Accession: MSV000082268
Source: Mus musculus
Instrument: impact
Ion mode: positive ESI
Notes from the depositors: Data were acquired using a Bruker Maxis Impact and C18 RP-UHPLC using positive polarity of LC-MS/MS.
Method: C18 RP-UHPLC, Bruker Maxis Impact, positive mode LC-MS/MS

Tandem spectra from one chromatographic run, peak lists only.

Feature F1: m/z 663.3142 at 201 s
86.0969 (20), 104.0535 (22), 175.1196 (19), 187.0718 (38), 200.1410 (38), 228.1363 (21), 229.1190 (29), 246.0917 (24), 300.1010 (20), 303.1136 (21), 318.1124 (34), 369.1221 (24), 386.1681 (27), 387.1353 (19), 414.1450 (25), 432.1566 (55), 500.2185 (20), 517.2427 (28), 528.2183 (19), 545.2406 (34), 628.3431 (100), 629.3462 (35)

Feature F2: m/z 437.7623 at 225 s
86.0972 (11), 110.0719 (6), 120.0824 (28), 129.1039 (5), 151.0755 (100), 152.0783 (7), 156.0773 (4), 157.0992 (4), 158.0955 (4), 167.0835 (5), 173.1291 (8), 175.0769 (7), 175.1200 (4), 185.0922 (8), 201.1204 (3), 216.0762 (4), 217.0840 (5), 219.1475 (4), 247.1335 (14), 265.1429 (3), 314.1837 (3), 331.2097 (5)

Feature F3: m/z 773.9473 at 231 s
126.0221 (25), 159.1175 (3), 161.1327 (4), 208.0644 (4), 300.1272 (2), 319.2426 (6), 337.2535 (24), 338.2566 (7), 355.2642 (14), 356.2671 (4), 373.2747 (4), 450.2687 (4), 462.2685 (70), 463.2720 (20), 464.2698 (6), 480.2792 (100), 481.2820 (32), 482.2803 (10), 483.2809 (2), 498.2896 (16), 499.2925 (5), 516.3005 (4)

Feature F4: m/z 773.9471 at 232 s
126.0220 (20), 159.1169 (2), 161.1326 (3), 208.0650 (3), 314.1426 (1), 319.2420 (4), 337.2534 (19), 338.2567 (5), 355.2639 (13), 356.2671 (4), 373.2760 (1), 450.2683 (2), 462.2688 (51), 463.2718 (15), 464.2691 (5), 480.2791 (100), 481.2823 (31), 482.2811 (9), 483.2818 (2), 498.2892 (8), 499.2935 (2), 516.3018 (2)

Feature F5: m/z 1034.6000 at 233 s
126.0223 (7), 319.2433 (1), 337.2537 (6), 338.2574 (2), 355.2642 (6), 356.2679 (2), 450.2686 (1), 462.2686 (31), 463.2718 (9), 464.2697 (3), 480.2791 (100), 481.2824 (31), 482.2802 (9), 483.2812 (2), 498.2894 (11), 499.2929 (4), 516.3005 (3), 517.3039 (1), 1031.5944 (3), 1032.5973 (2)

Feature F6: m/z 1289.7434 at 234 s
126.0220 (3), 337.2534 (2), 355.2636 (2), 462.2682 (19), 463.2715 (5), 464.2688 (2), 480.2788 (100), 481.2823 (28), 482.2810 (9), 483.2836 (2), 498.2892 (19), 499.2931 (5), 500.2909 (2), 516.3003 (9), 517.3040 (2), 1013.5820 (1), 1031.5933 (19), 1032.5972 (11), 1033.5963 (5), 1034.5969 (2)

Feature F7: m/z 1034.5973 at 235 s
126.0222 (8), 319.2433 (1), 337.2538 (6), 338.2570 (2), 355.2643 (6), 356.2675 (2), 450.2684 (1), 462.2689 (31), 463.2720 (9), 464.2702 (3), 480.2794 (100), 481.2827 (32), 482.2808 (9), 483.2820 (2), 498.2901 (14), 499.2933 (4), 500.2927 (1), 516.3016 (3), 517.3032 (1), 1031.5940 (4), 1032.5975 (3)

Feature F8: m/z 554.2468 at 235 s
86.0988 (2), 120.0824 (2), 126.0217 (6), 147.1149 (1), 161.1348 (2), 211.1436 (1), 243.1352 (1), 296.1512 (4), 319.2426 (2), 324.1441 (5), 337.2553 (4), 338.2686 (2), 355.2696 (2), 462.2704 (3), 480.2828 (4), 500.2179 (2), 518.2234 (7), 519.2269 (2), 536.2371 (28), 537.2409 (12), 538.2399 (3), 554.2475 (100)

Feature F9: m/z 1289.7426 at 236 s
126.0222 (3), 337.2535 (2), 355.2643 (2), 462.2690 (19), 463.2717 (5), 464.2698 (2), 480.2791 (100), 481.2821 (27), 482.2799 (9), 483.2810 (2), 498.2895 (20), 499.2930 (5), 500.2913 (2), 516.3001 (9), 517.3032 (3), 518.3036 (1), 1013.5851 (1), 1031.5933 (21), 1032.5964 (12), 1033.5967 (5), 1034.6007 (2)

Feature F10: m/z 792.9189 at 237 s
126.0223 (52), 229.1541 (7), 319.2424 (10), 337.2523 (32), 338.2572 (8), 355.2624 (19), 462.2698 (57), 463.2710 (20), 464.2730 (7), 472.2788 (6), 480.2780 (100), 481.2782 (31), 482.2773 (7), 498.2889 (8), 500.2169 (39), 501.2209 (14), 518.2250 (27), 519.2316 (10), 536.2361 (28), 537.2397 (12), 562.2877 (7), 643.2425 (8)

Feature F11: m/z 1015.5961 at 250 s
126.0219 (1), 319.2425 (2), 337.2529 (13), 338.2560 (3), 460.2517 (2), 462.2679 (100), 463.2711 (29), 464.2767 (13), 465.2806 (3), 478.2621 (2), 480.2784 (44), 481.2812 (13), 482.2816 (5), 496.2731 (1), 498.2892 (25), 499.2919 (7), 500.2923 (2), 516.2992 (9), 517.3023 (3), 1015.5972 (1)

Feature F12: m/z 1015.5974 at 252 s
126.0227 (1), 208.0622 (1), 319.2423 (2), 337.2529 (12), 338.2570 (3), 462.2678 (100), 463.2713 (27), 464.2745 (9), 465.2758 (2), 480.2788 (42), 481.2820 (11), 482.2843 (3), 498.2883 (23), 499.2921 (7), 500.2921 (2), 516.2996 (8), 517.3035 (3)

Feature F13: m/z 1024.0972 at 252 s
126.0224 (1), 245.1845 (1), 270.1839 (2), 319.2423 (2), 337.2521 (13), 338.2577 (2), 383.2665 (1), 462.2676 (100), 463.2711 (22), 464.2691 (6), 465.2751 (1), 480.2781 (49), 481.2810 (10), 482.2857 (3), 498.2888 (29), 499.2917 (7), 500.2925 (3), 514.3612 (2), 516.2992 (12), 517.3020 (4), 1015.5972 (2), 1016.5975 (1)

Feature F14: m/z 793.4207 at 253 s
126.0224 (3), 208.0636 (3), 227.1447 (4), 275.1431 (5), 319.2392 (8), 337.2533 (30), 338.2579 (6), 462.2675 (100), 463.2704 (31), 464.2699 (10), 480.2783 (25), 481.2812 (7), 482.2733 (3), 498.2911 (7), 500.2148 (35), 501.2196 (11), 502.2130 (3), 518.2260 (10), 536.2372 (5), 538.2798 (4), 554.2454 (16), 555.2471 (4)

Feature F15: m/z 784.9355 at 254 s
148.0030 (4), 319.2418 (5), 337.2535 (23), 338.2558 (6), 395.2556 (6), 413.2664 (11), 414.2661 (3), 462.2679 (100), 463.2725 (29), 464.2714 (6), 480.2790 (29), 481.2823 (7), 484.2484 (9), 498.2863 (11), 502.2605 (12), 503.2634 (5), 516.2971 (4), 520.2720 (23), 521.2765 (8), 538.2814 (63), 539.2849 (24), 540.2816 (6)

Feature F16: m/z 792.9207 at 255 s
126.0225 (4), 227.1445 (4), 275.1427 (5), 319.2454 (6), 337.2535 (26), 338.2566 (8), 462.2677 (100), 463.2713 (30), 464.2675 (8), 480.2777 (22), 481.2825 (6), 482.2810 (3), 498.2874 (7), 500.2141 (32), 501.2172 (8), 502.2168 (3), 518.2258 (10), 519.2299 (3), 536.2385 (4), 538.2838 (4), 554.2454 (12), 555.2470 (5)

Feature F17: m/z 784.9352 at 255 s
148.0037 (4), 227.1425 (4), 319.2421 (7), 337.2529 (29), 338.2552 (7), 395.2539 (6), 413.2670 (11), 462.2681 (100), 463.2700 (33), 464.2698 (10), 480.2777 (27), 481.2822 (12), 484.2470 (11), 498.2894 (13), 502.2609 (18), 503.2644 (6), 516.2971 (4), 520.2722 (25), 521.2750 (8), 538.2817 (79), 539.2836 (23), 540.2849 (8)

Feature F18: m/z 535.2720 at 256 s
126.0215 (12), 148.0037 (42), 208.0648 (9), 209.1330 (6), 213.1633 (5), 227.1441 (8), 319.2425 (12), 337.2526 (48), 338.2586 (12), 395.2577 (11), 413.2670 (19), 462.2681 (100), 463.2711 (29), 464.2657 (9), 480.2791 (11), 481.2809 (5), 484.2491 (28), 500.2148 (20), 501.2180 (7), 502.2603 (15), 518.2226 (13), 520.2673 (8)

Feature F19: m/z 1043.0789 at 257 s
337.2526 (13), 338.2533 (3), 462.2678 (100), 463.2714 (27), 464.2698 (9), 480.2788 (58), 481.2818 (17), 482.2765 (5), 498.2886 (42), 499.2926 (13), 500.2899 (3), 502.2600 (4), 516.3011 (17), 517.3039 (7), 520.2706 (12), 521.2728 (4), 538.2805 (66), 539.2862 (21), 540.2840 (7), 1031.5912 (16), 1032.5930 (9), 1033.5924 (4)

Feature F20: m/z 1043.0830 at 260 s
337.2523 (13), 338.2553 (3), 462.2678 (100), 463.2714 (29), 464.2684 (9), 480.2786 (56), 481.2816 (16), 482.2805 (4), 498.2893 (37), 499.2929 (9), 500.2935 (3), 502.2587 (4), 516.2983 (18), 517.3027 (5), 520.2727 (10), 521.2737 (4), 538.2816 (72), 539.2830 (22), 540.2823 (6), 1031.5907 (16), 1032.5912 (9), 1033.5959 (5)

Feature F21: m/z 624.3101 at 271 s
110.0714 (1), 247.1112 (2), 331.9533 (1), 393.9704 (2), 413.9760 (1), 415.9724 (2), 455.9870 (2), 475.9929 (3), 477.9890 (4), 540.0059 (11), 541.0081 (2), 558.0179 (4), 622.0292 (100)

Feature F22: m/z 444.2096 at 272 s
110.0698 (10), 136.0764 (5), 165.0928 (7), 175.0802 (7), 216.0778 (25), 217.0848 (100), 218.0906 (6), 247.0964 (41), 248.0978 (5), 291.0845 (15), 372.1936 (35), 373.1974 (10)

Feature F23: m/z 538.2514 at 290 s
86.0992 (4), 126.0232 (4), 148.0000 (9), 148.0596 (5), 161.1303 (5), 165.0924 (5), 187.1515 (4), 197.1299 (5), 253.1936 (5), 355.2598 (11), 427.3211 (5), 445.2012 (6), 465.2450 (5), 466.2661 (5), 484.2553 (5), 536.2344 (100), 538.2454 (41)

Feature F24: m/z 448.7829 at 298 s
107.0861 (4), 133.0653 (4), 133.1020 (7), 145.1017 (4), 147.1178 (3), 149.1340 (3), 159.1188 (9), 161.1316 (5), 173.1312 (3), 175.1497 (4), 195.1385 (3), 199.1470 (3), 337.2487 (3), 355.2629 (11), 356.2674 (3), 411.2201 (5), 419.2664 (3), 429.2327 (20), 430.2354 (6), 437.7727 (5), 446.7791 (4), 447.2420 (100)

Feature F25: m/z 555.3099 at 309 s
85.0261 (8), 120.0871 (6), 122.0281 (7), 130.0507 (20), 136.0745 (5), 144.1008 (17), 147.1156 (5), 162.0176 (6), 164.0373 (9), 189.1637 (21), 243.1475 (7), 333.2040 (10), 334.2100 (6), 358.2854 (10), 445.2237 (5), 454.3047 (8), 455.3073 (7), 463.2410 (24), 464.2309 (7), 553.2659 (5), 553.3203 (6), 555.3104 (100)

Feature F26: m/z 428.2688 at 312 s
145.1008 (4), 147.1159 (5), 159.1170 (5), 161.1325 (4), 199.1478 (6), 213.1646 (7), 227.1436 (3), 227.1791 (4), 245.1535 (6), 247.1716 (3), 254.2033 (4), 255.2100 (3), 261.1849 (4), 273.1859 (3), 337.2528 (5), 355.2629 (100), 356.2670 (28), 357.2715 (3), 373.2742 (5), 393.2105 (4), 411.2201 (15), 412.2240 (4)

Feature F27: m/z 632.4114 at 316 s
107.0862 (3), 159.1147 (4), 213.1664 (3), 227.1441 (4), 245.1529 (6), 273.1834 (3), 337.2513 (7), 355.2633 (100), 356.2668 (28), 357.2668 (5), 373.2724 (10), 374.2771 (3), 429.2304 (4), 431.2771 (7), 447.2397 (16), 448.2427 (7), 462.2648 (3), 465.2521 (62), 466.2529 (16), 467.2570 (3), 483.2651 (17), 484.2673 (5)

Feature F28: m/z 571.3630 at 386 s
175.0756 (6), 201.0902 (5), 216.0782 (31), 217.0859 (100), 218.0880 (19), 247.0965 (48), 248.0992 (10), 257.1143 (5), 273.0713 (6), 291.0853 (40), 292.0941 (5), 293.0978 (5), 297.2018 (5), 496.3543 (43), 497.3616 (19), 498.3716 (4)

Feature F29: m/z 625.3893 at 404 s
289.9424 (1), 331.9515 (1), 351.9596 (1), 393.9705 (3), 413.9762 (2), 415.9698 (1), 455.9873 (3), 475.9908 (3), 477.9890 (5), 540.0062 (12), 541.0084 (2), 558.0171 (4), 622.0286 (100), 623.0312 (24), 625.3915 (19)

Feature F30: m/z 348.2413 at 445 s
83.0899 (3), 107.0857 (3), 109.1016 (3), 112.0278 (10), 121.0320 (3), 121.1027 (3), 131.0017 (20), 135.1162 (6), 149.0118 (27), 167.0234 (13), 193.1113 (3), 223.0497 (16), 230.1350 (8), 237.2235 (4), 293.1794 (18), 311.1893 (100), 312.1925 (17), 313.1982 (3), 315.1844 (3), 329.2000 (65), 330.2040 (12), 331.2054 (3)

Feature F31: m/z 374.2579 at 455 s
67.0593 (6), 93.0208 (5), 99.0221 (5), 109.1006 (9), 112.0294 (16), 121.1073 (6), 131.0022 (24), 149.0114 (41), 167.0225 (21), 197.1159 (5), 223.0496 (7), 263.2329 (7), 319.1954 (19), 320.1962 (7), 337.2058 (100), 338.2080 (24), 355.2157 (19)

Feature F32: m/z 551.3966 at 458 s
95.0862 (4), 109.1018 (3), 123.1168 (3), 131.0013 (12), 149.0121 (17), 167.0229 (10), 197.1198 (29), 206.1245 (29), 243.1428 (15), 263.2360 (8), 319.1943 (16), 320.1976 (3), 337.2056 (69), 337.2719 (6), 338.2094 (14), 355.2169 (11), 374.2580 (100), 374.7597 (51), 375.2606 (16), 375.7609 (3), 376.2531 (3), 393.2298 (7)

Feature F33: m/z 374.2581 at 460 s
81.0712 (6), 93.0695 (3), 95.0869 (7), 109.1008 (4), 112.0275 (3), 119.0029 (3), 123.1183 (3), 131.0010 (23), 133.1017 (2), 149.0117 (27), 161.1315 (4), 167.0233 (12), 197.1195 (7), 206.1256 (5), 263.2360 (3), 319.1942 (20), 320.1994 (4), 337.2057 (100), 338.2093 (14), 339.2075 (3), 355.2158 (16), 356.2245 (3)

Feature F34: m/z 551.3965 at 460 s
95.0863 (6), 109.1025 (6), 123.1156 (9), 131.0014 (18), 133.0997 (5), 149.0122 (34), 167.0234 (20), 197.1188 (41), 206.1257 (31), 223.0499 (9), 243.1441 (18), 263.2355 (10), 319.1925 (18), 337.2053 (91), 337.2741 (11), 338.2090 (25), 355.2139 (17), 356.2198 (5), 374.2587 (100), 374.7602 (52), 375.2607 (17), 393.2329 (10)

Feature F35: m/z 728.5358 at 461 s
197.1159 (1), 206.1243 (2), 317.1786 (3), 335.1854 (2), 336.1948 (2), 337.2064 (3), 337.2726 (2), 374.2591 (14), 374.3001 (3), 374.7585 (9), 375.1356 (6), 375.2537 (3), 376.1366 (2), 377.1626 (1), 377.2657 (100), 378.2715 (17), 393.2258 (2), 411.2030 (1)

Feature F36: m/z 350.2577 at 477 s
93.0195 (6), 112.0283 (14), 112.9940 (5), 131.0010 (32), 149.0127 (32), 167.0224 (18), 223.0484 (23), 231.1447 (9), 295.1926 (8), 313.2047 (37), 314.2051 (5), 331.2166 (100), 332.2206 (20)

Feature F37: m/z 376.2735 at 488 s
69.0699 (4), 81.0705 (5), 95.0857 (5), 97.1008 (6), 107.0856 (5), 112.0291 (8), 121.1023 (7), 122.1064 (4), 131.0017 (27), 149.0102 (20), 167.0228 (9), 223.0475 (10), 244.1501 (7), 321.2098 (19), 339.2197 (100), 340.2197 (16), 357.2318 (32)

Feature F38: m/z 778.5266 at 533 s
126.0223 (100), 147.1187 (7), 159.1171 (12), 161.1317 (13), 173.1349 (6), 177.1237 (8), 208.0602 (10), 288.1246 (5), 300.1236 (8), 319.2447 (18), 337.2520 (55), 338.2567 (19), 355.2637 (32), 356.2628 (6), 373.2745 (6), 374.2783 (6), 462.2674 (80), 463.2690 (20), 464.2614 (14), 480.2783 (94), 481.2826 (19), 498.2897 (13)

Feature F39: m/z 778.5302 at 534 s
126.0221 (100), 147.1196 (5), 159.1188 (8), 161.1315 (12), 208.0608 (5), 288.1280 (5), 309.2613 (6), 319.2419 (13), 327.2657 (5), 337.2541 (54), 338.2555 (16), 355.2630 (32), 356.2690 (13), 373.2714 (6), 374.2796 (5), 462.2671 (58), 463.2725 (25), 464.2663 (6), 480.2793 (67), 481.2837 (16), 498.2837 (8), 499.2931 (5)

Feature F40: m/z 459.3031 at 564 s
147.1148 (8), 159.0223 (4), 235.0520 (77), 236.0537 (10), 291.1128 (100), 292.1188 (15), 309.1300 (3), 347.1774 (94), 348.1804 (25), 403.2412 (9), 404.2462 (5), 457.3525 (5)

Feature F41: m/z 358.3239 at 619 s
115.9658 (4), 161.0960 (5), 163.1151 (4), 203.1441 (13), 205.1564 (6), 217.1616 (7), 219.1743 (100), 220.1766 (14), 273.2224 (12), 343.3004 (8)

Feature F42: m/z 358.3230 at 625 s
161.0996 (5), 163.1116 (4), 203.1436 (11), 204.1447 (3), 205.1516 (4), 217.1585 (3), 219.1737 (100), 220.1757 (10), 245.1891 (3), 273.2248 (7), 343.3000 (13)

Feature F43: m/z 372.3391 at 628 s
177.1302 (6), 203.1540 (4), 217.1589 (26), 233.1901 (100), 234.1947 (14)

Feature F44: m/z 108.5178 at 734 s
57.9365 (100), 88.0036 (29), 90.9477 (15), 92.9485 (16), 97.0107 (87), 98.9608 (14), 99.9484 (48), 101.9489 (66), 102.9569 (30), 106.0155 (41)
